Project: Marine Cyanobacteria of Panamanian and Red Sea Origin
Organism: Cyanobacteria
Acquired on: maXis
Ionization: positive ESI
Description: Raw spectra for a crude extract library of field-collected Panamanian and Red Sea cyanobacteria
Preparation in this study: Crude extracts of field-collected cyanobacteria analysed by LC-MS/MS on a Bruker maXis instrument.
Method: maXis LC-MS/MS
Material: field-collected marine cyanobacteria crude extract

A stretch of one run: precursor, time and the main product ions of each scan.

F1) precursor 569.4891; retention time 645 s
| # | mass | RA |
| :--- | :--- | :--- |
| 1 | 144.081 | 75 |
| 2 | 252.235 | 17 |
| 3 | 295.125 | 12 |
| 4 | 424.391 | 16 |
| 5 | 425.402 | 11 |
| 6 | 426.407 | 100 |
| 7 | 427.408 | 27 |
| 8 | 428.423 | 25 |
| 9 | 567.464 | 41 |
| 10 | 569.484 | 99 |

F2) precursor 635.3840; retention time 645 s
| # | mass | RA |
| :--- | :--- | :--- |
| 1 | 187.074 | 16 |
| 2 | 205.086 | 17 |
| 3 | 210.113 | 11 |
| 4 | 211.100 | 15 |
| 5 | 251.089 | 32 |
| 6 | 632.449 | 13 |
| 7 | 632.503 | 19 |
| 8 | 633.418 | 11 |
| 9 | 633.550 | 12 |
| 10 | 635.376 | 100 |

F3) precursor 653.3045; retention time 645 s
| # | mass | RA |
| :--- | :--- | :--- |
| 1 | 200.974 | 14 |
| 2 | 503.244 | 21 |
| 3 | 522.255 | 12 |
| 4 | 551.251 | 14 |
| 5 | 565.244 | 71 |
| 6 | 566.245 | 47 |
| 7 | 591.265 | 19 |
| 8 | 650.427 | 18 |
| 9 | 651.316 | 37 |
| 10 | 653.297 | 100 |

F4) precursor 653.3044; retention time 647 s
| # | mass | RA |
| :--- | :--- | :--- |
| 1 | 284.150 | 9 |
| 2 | 454.433 | 11 |
| 3 | 559.232 | 10 |
| 4 | 565.242 | 80 |
| 5 | 566.248 | 27 |
| 6 | 650.421 | 15 |
| 7 | 650.518 | 12 |
| 8 | 651.312 | 25 |
| 9 | 651.524 | 13 |
| 10 | 653.295 | 100 |

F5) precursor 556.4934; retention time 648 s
| # | mass | RA |
| :--- | :--- | :--- |
| 1 | 105.069 | 16 |
| 2 | 144.083 | 7 |
| 3 | 294.131 | 6 |
| 4 | 412.398 | 6 |
| 5 | 414.410 | 5 |
| 6 | 446.192 | 5 |
| 7 | 498.418 | 6 |
| 8 | 553.468 | 8 |
| 9 | 554.473 | 94 |
| 10 | 556.486 | 100 |

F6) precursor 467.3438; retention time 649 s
| # | mass | RA |
| :--- | :--- | :--- |
| 1 | 146.096 | 40 |
| 2 | 179.076 | 53 |
| 3 | 207.064 | 65 |
| 4 | 225.080 | 88 |
| 5 | 391.197 | 56 |
| 6 | 398.373 | 84 |
| 7 | 400.389 | 100 |
| 8 | 430.387 | 40 |
| 9 | 465.230 | 46 |
| 10 | 465.422 | 45 |

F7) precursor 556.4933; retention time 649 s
| # | mass | RA |
| :--- | :--- | :--- |
| 1 | 105.070 | 41 |
| 2 | 131.086 | 5 |
| 3 | 144.082 | 13 |
| 4 | 157.103 | 6 |
| 5 | 238.074 | 5 |
| 6 | 414.405 | 5 |
| 7 | 415.416 | 8 |
| 8 | 553.466 | 7 |
| 9 | 554.474 | 68 |
| 10 | 556.486 | 100 |

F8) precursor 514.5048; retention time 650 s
| # | mass | RA |
| :--- | :--- | :--- |
| 1 | 105.070 | 45 |
| 2 | 177.093 | 18 |
| 3 | 301.219 | 32 |
| 4 | 424.391 | 59 |
| 5 | 426.410 | 47 |
| 6 | 427.414 | 19 |
| 7 | 433.399 | 29 |
| 8 | 498.458 | 33 |
| 9 | 512.425 | 35 |
| 10 | 512.478 | 100 |

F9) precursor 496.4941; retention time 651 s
| # | mass | RA |
| :--- | :--- | :--- |
| 1 | 272.235 | 1 |
| 2 | 284.237 | 1 |
| 3 | 342.317 | 1 |
| 4 | 424.394 | 9 |
| 5 | 425.396 | 4 |
| 6 | 426.410 | 23 |
| 7 | 427.412 | 9 |
| 8 | 428.416 | 1 |
| 9 | 494.472 | 23 |
| 10 | 496.488 | 100 |

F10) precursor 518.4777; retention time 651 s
| # | mass | RA |
| :--- | :--- | :--- |
| 1 | 105.070 | 28 |
| 2 | 106.073 | 9 |
| 3 | 412.386 | 9 |
| 4 | 427.415 | 10 |
| 5 | 448.379 | 7 |
| 6 | 515.444 | 11 |
| 7 | 515.501 | 17 |
| 8 | 516.456 | 66 |
| 9 | 516.511 | 15 |
| 10 | 518.471 | 100 |

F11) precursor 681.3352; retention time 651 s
| # | mass | RA |
| :--- | :--- | :--- |
| 1 | 494.258 | 13 |
| 2 | 537.251 | 11 |
| 3 | 565.268 | 14 |
| 4 | 566.291 | 37 |
| 5 | 567.293 | 14 |
| 6 | 677.461 | 10 |
| 7 | 678.534 | 14 |
| 8 | 679.279 | 29 |
| 9 | 679.503 | 11 |
| 10 | 681.327 | 100 |

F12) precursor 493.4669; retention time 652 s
| # | mass | RA |
| :--- | :--- | :--- |
| 1 | 148.110 | 5 |
| 2 | 272.235 | 7 |
| 3 | 342.310 | 6 |
| 4 | 354.319 | 5 |
| 5 | 422.380 | 8 |
| 6 | 424.392 | 40 |
| 7 | 425.398 | 17 |
| 8 | 426.410 | 100 |
| 9 | 427.414 | 23 |
| 10 | 491.446 | 11 |
